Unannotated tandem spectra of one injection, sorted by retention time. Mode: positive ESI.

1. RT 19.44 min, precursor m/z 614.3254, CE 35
mz_values = [307.036,309.348,415.356,509.139,567.964,569.131,573.601,577.793,584.366,587.658,590.690,595.746]
intensity_values = [805,2886,2153,4099,3718,10000,1222,3513,8037,6152,3848,2271]

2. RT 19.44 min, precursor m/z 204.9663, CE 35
mz_values = [96.913,121.014,131.025,132.896,134.145,135.030,137.164,149.061,157.101,158.962,160.926,162.814,163.977,175.200,177.068,179.019,180.972,181.821,187.074,188.172,188.872,190.005]
intensity_values = [267,461,696,1740,515,663,253,1906,443,10000,4802,3994,8574,564,2517,321,816,1088,4504,678,1136,6157]

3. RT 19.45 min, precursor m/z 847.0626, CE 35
mz_values = [767.805,782.326,785.446,791.379,808.983]
intensity_values = [5535,10000,4977,5728,5751]

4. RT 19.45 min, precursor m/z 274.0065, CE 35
mz_values = [144.975,147.107,149.035,165.153,172.791,185.041,186.182,192.139,201.081,203.253,205.897,227.000,227.806,230.083,232.908,241.876,243.874,246.124,246.950,256.116,258.252,264.150]
intensity_values = [1294,1696,967,577,1192,1512,1176,1033,2103,1666,740,1471,1196,990,10000,2136,1321,1357,2278,9277,710,1014]

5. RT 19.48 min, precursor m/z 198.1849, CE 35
mz_values = [67.049,68.936,70.982,72.054,78.937,81.063,82.989,86.013,93.056,95.068,97.059,100.051,107.053,109.085,110.992,114.060,121.100,125.146,128.062,139.077,156.057,180.009]
intensity_values = [1335,4758,1521,1947,2534,5205,10000,2295,4419,4800,9365,2637,5396,1951,4146,3823,7349,1720,3506,1776,2219,3044]

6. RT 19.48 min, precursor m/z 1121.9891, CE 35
mz_values = [566.104,626.051,659.178,678.130,766.230,767.285,778.039,779.247,790.433,808.347,867.317,878.113,879.137,890.200,969.953,990.262,991.421]
intensity_values = [378,279,312,897,410,233,845,522,475,211,237,2012,636,3518,354,10000,1181]

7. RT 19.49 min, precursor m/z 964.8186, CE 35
mz_values = [902.266,910.473,911.106,918.768,929.319,946.662]
intensity_values = [4019,3591,2211,6006,6196,10000]

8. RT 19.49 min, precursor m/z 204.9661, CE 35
mz_values = [106.883,109.094,114.867,133.011,135.154,139.183,140.955,149.017,150.908,156.158,158.930,161.032,162.887,164.039,173.071,177.042,179.045,181.921,187.024,188.028,188.891,190.052]
intensity_values = [379,1093,327,2710,1262,468,543,3967,459,380,10000,2852,581,4348,239,1725,301,3032,3945,709,323,4333]

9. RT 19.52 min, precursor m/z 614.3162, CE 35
mz_values = [427.995,525.326,558.993,567.802,572.680,577.654,578.654,585.595,595.797]
intensity_values = [2485,3069,1418,3318,3799,1477,4412,2308,10000]

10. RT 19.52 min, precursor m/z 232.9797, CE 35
mz_values = [176.875,191.803,194.855,209.872,217.961]
intensity_values = [251,10000,234,1830,1418]

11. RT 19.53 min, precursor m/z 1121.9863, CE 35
mz_values = [432.241,514.305,522.977,555.019,646.759,674.169,677.993,766.309,767.228,778.129,857.985,878.153,879.328,890.193,891.096,970.229,990.108,991.179,1076.234]
intensity_values = [313,202,399,217,279,346,602,518,235,991,433,2428,1335,2646,394,748,10000,1346,209]

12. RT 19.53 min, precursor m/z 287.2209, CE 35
mz_values = [111.015,122.979,138.114,159.045,162.933,175.078,187.079,189.154,199.058,223.005,225.067,227.040,240.735,243.075,245.000,245.844,251.172,259.005,269.147,269.985,270.986,272.330]
intensity_values = [1995,497,505,660,1060,1677,490,1129,1992,4260,3438,1521,1337,1150,4705,3025,941,1895,10000,1038,778,880]

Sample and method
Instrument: LTQ-FT (Thermo Fisher Scientific)
Sample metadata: blank injection
Study: LC-MS analysis of parsley
